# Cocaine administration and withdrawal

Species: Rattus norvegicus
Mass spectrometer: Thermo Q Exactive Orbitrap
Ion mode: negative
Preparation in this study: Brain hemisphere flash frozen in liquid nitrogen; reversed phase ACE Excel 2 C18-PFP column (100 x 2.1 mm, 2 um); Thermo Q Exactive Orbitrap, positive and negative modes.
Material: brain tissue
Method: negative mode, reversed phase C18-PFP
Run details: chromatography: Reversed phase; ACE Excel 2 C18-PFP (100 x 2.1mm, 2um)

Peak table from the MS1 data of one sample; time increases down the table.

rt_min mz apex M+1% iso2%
5.75 886.1 3.7e4 - -
5.75 423.4 1.3e4 - -
5.75 935.9 1.1e4 - -
5.75 981.3 8.8e3 - -
5.75 775.6 6.8e3 - -
5.75 366.3 6.1e3 - -
5.75 794.7 5.5e3 - -
5.76 759.0 1.8e4 - -
5.76 351.3 1.8e4 - -
5.76 593.4 1.3e4 - -
5.76 868.4 1.2e4 - -
5.76 770.9 1.1e4 49 -
5.76 744.6 1.1e4 49 -
5.76 491.5 9.0e3 - -
5.76 921.9 8.9e3 - -
5.76 416.4 8.2e3 - -
5.76 609.5 6.0e3 - -
5.77 315.3 3.9e4 33 -
5.77 688.7 2.7e4 - -
5.77 418.3 2.4e4 - -
5.77 692.0 1.7e4 - -
5.77 830.6 1.4e4 - -
5.77 406.4 1.3e4 - -
5.77 944.0 1.2e4 - -
5.77 314.5 1.1e4 - -
5.77 187.1 9.5e3 - -
5.77 792.4 8.8e3 - -
5.77 420.6 7.4e3 - -
5.77 499.5 7.3e3 - -
5.77 280.4 6.7e3 - -
5.77 375.1 4.0e4 34 -
5.77 691.3 2.1e4 - -
5.77 634.7 2.1e4 - -
5.77 239.2 1.6e4 - -
5.77 501.5 1.6e4 - -
5.77 665.7 1.5e4 - -
5.77 434.5 1.1e4 - -
5.77 743.7 1.1e4 - -
5.77 894.2 1.0e4 - -
5.77 492.5 6.2e3 - -
